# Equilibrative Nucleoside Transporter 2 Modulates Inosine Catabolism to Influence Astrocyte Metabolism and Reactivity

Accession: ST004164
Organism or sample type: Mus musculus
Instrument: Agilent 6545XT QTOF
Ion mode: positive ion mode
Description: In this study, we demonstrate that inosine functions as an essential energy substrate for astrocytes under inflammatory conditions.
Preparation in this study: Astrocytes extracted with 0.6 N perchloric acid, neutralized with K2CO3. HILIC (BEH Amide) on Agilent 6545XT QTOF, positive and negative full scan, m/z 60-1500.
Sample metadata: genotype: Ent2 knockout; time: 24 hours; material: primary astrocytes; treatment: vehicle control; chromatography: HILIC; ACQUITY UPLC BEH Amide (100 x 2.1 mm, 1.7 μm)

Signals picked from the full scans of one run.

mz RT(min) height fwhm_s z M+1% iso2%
156.147 7.04 3.4e2 10 - - -
425.362 7.05 3.4e2 9 - - -
216.226 7.06 1.1e3 63 - - -
165.054 7.06 3.5e2 6 - - -
725.003 7.06 5.6e2 2 3 80 -
790.158 7.07 3.4e2 3 - - -
127.075 7.09 3.7e2 48 - - -
299.190 7.11 5.3e2 10 - - -
359.123 7.11 2.6e2 5 - - -
109.064 7.12 4.6e2 8 - - -
790.066 7.12 4.5e2 10 - - -
128.070 7.12 3.6e2 4 - - -
250.986 7.12 3.0e2 6 - - -
110.096 7.14 7.9e2 87 - - -
239.114 7.14 5.1e2 12 - - -
115.076 7.14 3.5e2 13 - - -
421.328 7.14 3.0e2 5 - - -
164.929 7.14 2.6e2 4 - - -
183.101 7.15 2.5e2 4 - - -
201.102 7.16 1.2e3 83 - - -
111.080 7.16 5.2e2 39 - - -
202.179 7.16 4.8e2 110 - - -
182.081 7.16 3.3e2 9 - - -
463.317 7.16 2.7e2 4 - - -
157.169 7.16 2.5e2 6 - - -
195.122 7.17 3.0e2 4 - - -
122.096 7.18 4.6e2 108 - - -
90.111 7.18 3.2e2 5 - - -
635.820 7.21 4.3e2 2 - - -
726.364 7.22 1.3e3 4 - - -
375.097 7.22 3.4e2 26 - - -
726.650 7.23 7.7e2 4 - - -
726.793 7.23 7.3e2 3 - - -
1016.706 7.23 5.2e2 2 - - -
1016.504 7.23 4.2e2 4 - - -
726.936 7.23 4.0e2 3 - - -
635.945 7.23 3.2e2 3 - - -
156.148 7.23 2.9e2 3 - - -
726.508 7.24 1.5e3 4 - - -
726.222 7.24 9.2e2 4 - - -
847.086 7.24 6.9e2 3 3 96 -
847.256 7.24 6.3e2 5 3 89 -
103.086 7.24 5.4e2 79 - - -
635.694 7.24 5.1e2 5 - - -
1016.906 7.24 4.4e2 3 - - -
108.080 7.24 3.6e2 13 - - -
128.070 7.24 3.5e2 12 - - -
79.054 7.24 3.3e2 6 - - -
153.091 7.26 4.1e2 29 - - -
165.054 7.26 3.4e2 9 - - -
182.081 7.26 3.1e2 8 - - -
112.076 7.26 3.3e2 12 - - -
99.099 7.27 3.5e2 11 - - -
180.998 7.28 3.5e2 11 - - -
425.361 7.28 2.7e2 8 - - -
232.165 7.31 4.2e2 4 - - -
90.110 7.31 2.7e2 4 - - -
124.076 7.31 3.5e2 3 - - -
205.035 7.33 3.0e2 12 - - -
195.121 7.33 3.0e2 4 - - -
84.045 7.34 4.2e2 42 - - -
152.070 7.34 4.0e2 75 - - -
137.097 7.34 3.3e2 17 - - -
139.051 7.35 5.8e2 74 - - -
429.238 7.35 2.8e2 3 - - -
104.071 7.35 1.0e3 46 - - -
123.117 7.35 4.2e2 3 - - -
212.095 7.35 3.8e2 14 - - -
124.085 7.36 2.9e2 5 - - -
299.207 7.37 4.4e2 7 - - -
281.048 7.37 3.4e2 7 - - -
421.328 7.38 3.6e2 16 - - -
250.987 7.40 3.3e2 24 - - -
124.076 7.40 3.7e2 5 - - -
79.054 7.41 5.2e2 18 - - -
101.060 7.41 4.1e2 39 - - -
152.070 7.41 3.4e2 4 - - -
128.126 7.42 2.9e2 8 - - -
121.040 7.43 3.6e2 5 - - -
124.086 7.44 2.8e2 5 - - -
127.074 7.45 3.7e2 13 - - -
142.142 7.45 3.5e2 18 - - -
823.427 7.45 6.9e2 4 3 104 -
706.370 7.45 6.4e2 4 - - -
823.596 7.45 5.1e2 4 3 105 -
988.112 7.45 4.8e2 3 - - -
156.139 7.45 4.1e2 4 - - -
391.284 7.45 2.6e2 5 - - -
618.074 7.46 1.1e3 4 - - -
706.226 7.46 1.0e3 4 - - -
617.949 7.46 8.4e2 4 - - -
617.823 7.46 6.1e2 4 2 56 -
706.514 7.46 4.4e2 2 - - -
988.311 7.46 4.1e2 3 - - -
425.361 7.46 3.1e2 8 - - -
164.929 7.46 2.4e2 3 - - -
159.168 7.47 9.5e2 68 - - -
706.083 7.47 8.7e2 4 - - -
705.941 7.47 6.5e2 4 - - -
618.198 7.48 7.9e2 3 - - -
427.376 7.50 2.9e2 3 - - -
107.086 7.50 2.7e2 4 - - -
122.081 7.51 1.3e3 46 - - -
169.085 7.51 5.0e2 166 - - -
155.070 7.51 3.5e2 11 - - -
105.954 7.51 3.5e2 14 - - -
375.098 7.51 3.1e2 17 - - -
251.982 7.52 3.7e2 22 - - -
364.203 7.52 2.7e2 5 - - -
143.154 7.53 3.5e2 8 - - -
437.097 7.54 5.7e2 43 - - -
183.102 7.54 2.8e2 4 - - -
157.169 7.55 2.9e2 3 - - -
205.035 7.55 3.3e2 15 - - -
156.139 7.55 3.2e2 5 - - -
124.076 7.56 3.4e2 7 - - -
109.064 7.57 4.4e2 9 - - -
125.071 7.58 3.3e2 18 - - -
121.064 7.58 3.0e2 2 - - -
482.270 7.59 1.0e3 10 1 34 -
128.070 7.60 4.0e2 11 - - -
304.898 7.60 2.4e2 3 - - -
716.645 7.60 3.8e2 4 - - -
1030.494 7.61 9.1e2 3 - - -
859.080 7.61 8.3e2 3 2 63 -
724.646 7.61 7.5e2 4 - - -
715.789 7.61 6.2e2 3 - - -
626.814 7.61 6.2e2 2 - - -
716.503 7.61 5.1e2 5 - - -
1045.289 7.61 4.2e2 2 - - -
624.695 7.61 3.8e2 3 - - -
1034.290 7.61 3.8e2 3 - - -
721.360 7.62 1.6e3 4 - - -
621.946 7.62 1.5e3 4 - - -
1030.094 7.62 1.5e3 3 - - -
1001.696 7.62 1.5e3 3 1 69 -
623.942 7.62 1.4e3 4 2 72 -
1029.895 7.62 1.4e3 4 - - -
858.246 7.62 1.3e3 4 3 170 -
840.918 7.62 1.1e3 4 3 133 -
721.503 7.62 1.1e3 4 - - -
1030.294 7.62 1.1e3 4 1 31 -
724.789 7.62 1.1e3 3 - - -
1005.694 7.62 1.0e3 3 - - -
715.356 7.62 1.0e3 4 1 62 -
831.418 7.62 1.0e3 4 1 84 -
1005.493 7.62 9.9e2 4 1 39 -
736.214 7.62 9.9e2 4 - - -
735.785 7.62 9.7e2 4 - - -
1247.120 7.62 8.0e2 3 - - -
724.932 7.62 7.9e2 4 - - -
1005.292 7.62 7.8e2 3 1 56 -
1000.694 7.62 7.6e2 3 - - -
834.748 7.62 7.5e2 4 3 85 -
730.938 7.62 7.1e2 3 - - -
721.647 7.62 6.7e2 3 - - -
862.582 7.62 6.6e2 3 3 84 -
1013.496 7.62 6.2e2 4 - - -
730.794 7.62 6.1e2 3 - - -
1008.897 7.62 5.9e2 2 1 66 -
733.500 7.62 5.8e2 3 - - -
724.505 7.62 5.8e2 4 - - -
739.643 7.62 5.8e2 2 - - -
1014.699 7.62 5.7e2 3 - - -
747.210 7.62 5.6e2 2 - - -
739.357 7.62 5.6e2 2 - - -
1029.492 7.62 5.5e2 2 - - -
1006.096 7.62 5.5e2 3 - - -
739.499 7.62 5.4e2 3 - - -
1018.896 7.62 5.4e2 2 - - -
721.790 7.62 5.2e2 2 - - -
844.748 7.62 5.2e2 4 3 129 -
869.751 7.62 5.0e2 3 - - -
1034.693 7.62 4.9e2 3 - - -
1013.296 7.62 4.9e2 4 - - -
871.410 7.62 4.8e2 4 - - -
1013.696 7.62 4.8e2 3 - - -
730.651 7.62 4.7e2 2 - - -
715.932 7.62 4.7e2 3 - - -
855.411 7.62 4.6e2 3 - - -
1018.494 7.62 4.5e2 2 - - -
1026.091 7.62 4.4e2 3 - - -
739.786 7.62 4.3e2 3 - - -
1026.292 7.62 4.3e2 3 - - -
718.787 7.62 4.2e2 3 - - -
1013.096 7.62 4.1e2 4 - - -
875.575 7.62 4.0e2 2 3 82 -
552.507 7.62 3.9e2 3 - - -
1043.699 7.62 3.8e2 2 - - -
1026.692 7.62 3.8e2 2 - - -
871.244 7.62 3.6e2 3 3 187 -
1034.087 7.62 3.6e2 2 - - -
750.784 7.62 2.9e2 2 - - -
1000.894 7.63 1.6e3 4 1 82 55
834.413 7.63 1.1e3 4 2 59 -
712.789 7.63 1.1e3 4 - - -
1241.123 7.63 9.9e2 3 - - -
1029.693 7.63 9.1e2 4 1 49 -
1014.299 7.63 8.7e2 4 - - -
1005.896 7.63 8.4e2 4 - - -
